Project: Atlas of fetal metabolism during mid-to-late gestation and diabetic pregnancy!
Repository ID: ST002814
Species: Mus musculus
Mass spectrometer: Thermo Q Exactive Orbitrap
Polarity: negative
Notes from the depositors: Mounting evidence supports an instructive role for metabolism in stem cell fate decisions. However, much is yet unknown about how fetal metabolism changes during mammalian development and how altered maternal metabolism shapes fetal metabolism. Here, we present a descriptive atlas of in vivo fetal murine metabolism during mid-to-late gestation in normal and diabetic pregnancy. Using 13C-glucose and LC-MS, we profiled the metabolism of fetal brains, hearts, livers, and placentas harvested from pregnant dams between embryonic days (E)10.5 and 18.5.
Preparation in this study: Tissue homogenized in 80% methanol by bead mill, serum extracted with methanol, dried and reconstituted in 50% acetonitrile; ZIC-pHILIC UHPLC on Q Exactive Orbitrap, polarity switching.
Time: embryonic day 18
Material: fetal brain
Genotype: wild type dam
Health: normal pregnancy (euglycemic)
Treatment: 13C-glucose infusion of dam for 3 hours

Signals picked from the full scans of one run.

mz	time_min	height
612.637	19.02	5.3e4
598.662	19.02	5.2e4
72.970	19.02	5.0e4
634.618	19.02	4.9e4
696.619	19.02	4.4e4
196.924	19.02	4.3e4
160.953	19.02	4.0e4
618.644	19.02	3.6e4
141.953	19.02	3.5e4
576.679	19.02	3.3e4
134.923	19.02	3.3e4
636.648	19.02	3.2e4
219.880	19.02	3.2e4
622.705	19.02	3.0e4
780.599	19.02	3.0e4
160.939	19.02	2.9e4
578.682	19.02	2.8e4
498.737	19.02	2.8e4
720.662	19.02	2.7e4
341.818	19.02	2.7e4
567.693	19.02	2.7e4
500.768	19.02	2.6e4
872.484	19.02	2.6e4
139.955	19.02	2.5e4
604.733	19.02	2.2e4
276.893	19.02	2.2e4
689.630	19.02	2.1e4
95.973	19.02	2.0e4
144.952	19.02	1.9e4
160.961	19.02	1.9e4
756.555	19.02	1.9e4
190.890	19.02	1.9e4
118.941	19.02	1.9e4
158.935	19.02	1.8e4
858.507	19.02	1.7e4
896.465	19.02	1.7e4
640.679	19.02	1.7e4
512.681	19.07	1.1e5
596.663	19.07	1.1e5
172.915	19.07	9.6e4
72.961	19.07	7.8e4
198.874	19.07	5.6e4
116.923	19.07	5.3e4
72.966	19.07	5.1e4
198.935	19.07	4.8e4
516.716	19.07	4.0e4
176.937	19.07	3.5e4
676.634	19.07	3.5e4
614.635	19.07	3.1e4
517.715	19.07	2.7e4
636.617	19.07	2.6e4
238.883	19.07	2.5e4
856.510	19.07	2.4e4
836.527	19.07	2.2e4
586.671	19.07	2.1e4
874.482	19.07	2.1e4
635.650	19.07	2.0e4
714.590	19.07	1.9e4
796.574	19.13	3.2e4
627.663	19.13	2.6e4
527.706	19.13	2.0e4
184.987	19.19	3.8e4
222.019	19.19	3.2e4
559.707	19.19	2.3e4
678.637	19.19	2.2e4
619.674	19.19	1.5e4
182.990	19.25	1.1e5
184.967	19.25	5.6e4
160.923	19.25	4.4e4
834.530	19.25	2.5e4
569.697	19.25	1.7e4
525.702	19.25	1.5e4
156.941	19.25	1.1e4
182.955	19.31	8.9e4
666.649	19.31	1.6e4
608.685	19.31	1.2e4
124.038	19.31	1.1e4
508.729	19.42	2.5e4
184.951	19.48	2.9e4
392.771	19.48	1.5e4
508.712	19.48	1.3e4
103.997	19.48	1.3e4
281.266	19.48	1.0e4
182.941	19.53	2.7e4
325.182	19.53	1.7e4
585.672	19.59	1.6e4
184.984	19.65	2.6e4
634.663	19.65	1.4e4
94.969	19.65	1.3e4
182.987	19.70	8.9e4
182.980	19.70	4.7e4
182.946	19.70	4.2e4
116.926	19.70	3.4e4
396.793	19.70	2.2e4
184.977	19.70	1.4e4
184.943	19.70	1.3e4
514.706	19.70	1.3e4
534.705	19.70	1.1e4
182.895	19.76	4.2e4
370.802	19.76	2.0e4
470.757	19.76	1.4e4
518.731	19.76	1.1e4
182.937	19.82	1.0e5
182.954	19.82	8.8e4
314.849	19.82	3.9e4
184.933	19.82	3.5e4
380.820	19.82	2.3e4
294.849	19.82	2.1e4
336.806	19.82	1.9e4
272.836	19.82	1.8e4
117.953	19.82	1.7e4
161.943	19.82	1.5e4
270.847	19.82	1.3e4
474.771	19.82	1.2e4
403.919	19.82	1.2e4
436.785	19.82	1.1e4
254.861	19.87	4.6e4
376.796	19.87	2.2e4
365.964	19.87	1.9e4
442.765	19.87	1.7e4
256.894	19.87	1.4e4
520.727	19.87	1.2e4
426.805	19.87	1.2e4
348.836	19.87	1.1e4
466.758	19.87	1.1e4
360.834	19.87	1.1e4
304.867	19.93	5.5e4
382.815	19.93	4.7e4
298.874	19.93	4.5e4
360.822	19.93	3.0e4
320.831	19.93	2.4e4
266.891	19.93	1.8e4
303.964	19.93	1.5e4
324.854	19.93	1.5e4
343.956	19.93	1.3e4
354.828	19.93	1.2e4
387.946	19.93	1.1e4
280.873	19.93	1.1e4
425.901	19.93	1.1e4
260.878	19.98	1.7e5
210.924	19.98	6.3e4
278.875	19.98	4.1e4
182.938	19.98	2.8e4
448.786	19.98	2.7e4
256.861	19.98	1.5e4
458.796	19.98	1.5e4
192.914	19.98	1.4e4
364.846	19.98	1.4e4
408.804	19.98	1.3e4
409.928	19.98	1.1e4
326.849	20.04	7.8e4
282.901	20.04	2.7e4
222.909	20.04	2.7e4
206.909	20.04	1.9e4
426.793	20.04	1.5e4
332.863	20.04	1.4e4
352.838	20.04	1.4e4
222.922	20.04	1.1e4
386.823	20.04	1.1e4
216.929	20.11	5.6e4
270.891	20.11	5.0e4
183.028	20.11	4.6e4
366.841	20.11	3.2e4
250.917	20.11	2.8e4
344.849	20.11	2.8e4
184.951	20.11	2.5e4
292.873	20.11	1.6e4
240.888	20.11	1.5e4
432.812	20.11	1.5e4
185.026	20.11	1.4e4
287.990	20.11	1.4e4
306.001	20.11	1.3e4
196.930	20.11	1.3e4
328.847	20.11	1.0e4
244.904	20.16	1.2e5
238.887	20.16	5.6e4
262.901	20.16	3.7e4
304.858	20.16	2.0e4
174.916	20.16	1.6e4
240.920	20.16	1.4e4
393.954	20.16	1.4e4
310.883	20.16	1.3e4
410.819	20.16	1.3e4
358.844	20.16	1.1e4
310.875	20.22	5.4e4
288.893	20.22	2.7e4
370.850	20.22	2.6e4
330.857	20.22	2.1e4
392.831	20.22	1.9e4
327.982	20.22	1.8e4
416.838	20.22	1.4e4
178.932	20.22	1.2e4
322.869	20.22	1.1e4
246.902	20.22	1.1e4
476.813	20.22	1.1e4
182.898	20.28	4.9e4
184.893	20.28	1.7e4
280.880	20.28	1.1e4
350.867	20.34	2.1e4
182.978	20.46	2.7e4
182.982	20.51	1.9e4
224.913	20.51	1.9e4
318.855	20.51	1.0e4
158.942	20.57	2.4e4
136.960	20.63	1.1e4
234.943	20.69	4.2e4
184.951	20.69	2.8e4
78.957	20.69	1.8e4
200.955	20.75	6.7e4
123.944	20.75	2.2e4
342.870	20.75	1.2e4
460.839	20.75	1.1e4
182.896	20.80	3.7e4
320.888	20.80	1.1e4
184.892	20.80	1.1e4
184.966	20.92	1.2e5
94.969	20.98	1.1e4
262.143	20.98	1.0e4
306.074	20.98	1.0e4
94.982	20.98	1.0e4
266.927	21.04	2.8e4
198.947	21.04	1.9e4
300.914	21.04	1.9e4
328.885	21.04	1.5e4
172.096	21.04	1.2e4
294.909	21.10	4.7e4
160.963	21.10	2.2e4
312.900	21.10	1.8e4
171.958	21.10	1.3e4
178.973	21.16	2.8e4
254.929	21.16	2.2e4
118.949	21.16	1.7e4
300.902	21.16	1.5e4
178.901	21.16	1.3e4
143.913	21.16	1.3e4
134.983	21.21	6.8e4
194.962	21.27	1.9e4
182.986	21.33	7.6e4
182.978	21.33	3.3e4
184.930	21.33	2.7e4
258.946	21.33	1.4e4
234.955	21.33	1.1e4
189.956	21.33	1.1e4
154.958	21.39	5.9e4
129.037	21.39	1.1e4
115.049	21.39	1.1e4
255.917	21.44	1.8e4
185.026	21.44	1.3e4
260.922	21.44	1.2e4
394.856	21.50	1.1e4
182.981	21.56	2.4e4
173.968	21.56	1.3e4
288.884	21.56	1.1e4
352.892	21.62	1.2e4
133.016	21.62	1.2e4
182.926	21.67	1.9e4
76.990	21.67	1.3e4
254.917	21.73	1.5e5
194.950	21.79	1.3e5
134.959	21.79	4.2e4
276.899	21.79	2.1e4
212.948	21.79	1.9e4
410.832	21.79	1.0e4
184.932	21.85	3.3e4
376.858	21.85	3.1e4
315.883	21.85	1.5e4
354.876	21.90	5.6e4
256.914	21.90	1.4e4
120.970	21.96	1.8e5
184.951	21.96	2.6e4
316.890	21.96	1.6e4
138.981	21.96	1.4e4
370.890	21.96	1.2e4
232.935	21.96	1.1e4
154.970	22.02	4.3e4
251.945	22.02	2.5e4
296.880	22.02	1.7e4
94.981	22.02	1.3e4
272.915	22.02	1.1e4
182.991	22.08	7.9e4
152.981	22.08	2.6e4
234.931	22.08	1.9e4
288.068	22.08	1.8e4
388.851	22.08	1.4e4
192.917	22.08	1.2e4
182.989	22.13	9.2e4
336.865	22.13	2.5e4
176.940	22.13	2.4e4
96.958	22.13	1.2e4
276.924	22.19	1.8e4
252.942	22.25	2.6e4
192.974	22.25	1.9e4
168.959	22.30	4.2e4
312.908	22.30	1.4e4
208.952	22.30	1.0e4
182.937	22.36	8.4e4
232.947	22.36	2.3e4
372.873	22.36	1.7e4
245.976	22.36	1.6e4
292.914	22.42	1.9e4
268.918	22.42	1.1e4
183.027	22.47	4.9e4
185.026	22.47	1.6e4
447.992	22.47	1.4e4
92.024	22.47	1.1e4
176.934	22.53	5.2e4
112.934	22.53	1.1e4
125.022	22.53	1.1e4
74.992	22.59	6.5e4
114.950	22.59	4.5e4
243.979	22.59	4.3e4
214.932	22.59	1.6e4
190.917	22.59	1.5e4
156.941	22.65	1.9e5
140.963	22.65	1.2e5
222.913	22.65	1.1e5
180.956	22.65	9.5e4
246.928	22.65	6.9e4
136.049	22.65	3.8e4
125.034	22.65	3.4e4
262.905	22.65	3.0e4
280.903	22.65	3.0e4
148.960	22.65	2.6e4
328.876	22.65	2.6e4
305.992	22.65	2.2e4
158.974	22.65	2.1e4
306.895	22.65	1.9e4
188.953	22.65	1.8e4
256.889	22.65	1.8e4
132.982	22.65	1.7e4
290.015	22.65	1.5e4
172.975	22.65	1.4e4
284.046	22.65	1.3e4
165.941	22.65	1.3e4
206.935	22.65	1.2e4
238.946	22.65	1.2e4
188.937	22.70	1.8e5
106.039	22.70	9.7e4
140.976	22.70	9.6e4
206.948	22.70	8.1e4
109.039	22.70	8.0e4
166.955	22.70	6.9e4
83.023	22.70	4.8e4
162.958	22.70	3.7e4
268.069	22.70	3.1e4
148.049	22.70	3.1e4
122.034	22.70	2.8e4
132.055	22.70	2.5e4
107.023	22.70	2.4e4
134.034	22.70	2.4e4
113.034	22.70	2.3e4
97.039	22.70	2.1e4
127.049	22.70	2.0e4
150.065	22.70	1.8e4
140.044	22.70	1.7e4
110.034	22.70	1.7e4
124.050	22.70	1.6e4
152.044	22.70	1.6e4
82.028	22.70	1.5e4
95.023	22.70	1.5e4
91.029	22.70	1.5e4
99.018	22.70	1.4e4
175.060	22.70	1.4e4
120.055	22.70	1.2e4
105.044	22.70	1.2e4
138.065	22.70	1.2e4
371.963	22.70	1.1e4
228.930	22.76	1.2e5
312.009	22.76	5.6e4
294.901	22.76	4.2e4
272.017	22.76	4.1e4
377.980	22.76	2.6e4
334.893	22.76	2.2e4
272.920	22.76	1.0e4
393.953	22.76	1.0e4
332.894	22.81	3.6e4
117.927	22.81	2.4e4
143.913	22.81	1.7e4
436.823	22.81	1.5e4
253.143	22.81	1.2e4
355.998	22.81	1.1e4
505.984	22.81	1.0e4
194.904	22.87	1.8e5
328.922	22.87	1.8e5
182.936	22.87	1.1e5
314.884	22.87	8.4e4
339.197	22.87	6.9e4
235.119	22.87	6.6e4
174.953	22.87	5.2e4
392.860	22.87	4.0e4
134.971	22.87	4.0e4
184.950	22.87	3.4e4
184.933	22.87	3.0e4
221.153	22.87	2.5e4
207.010	22.87	2.2e4
272.881	22.87	2.1e4
299.257	22.87	1.8e4
428.870	22.87	1.4e4
498.824	22.87	1.4e4
107.034	22.87	1.2e4
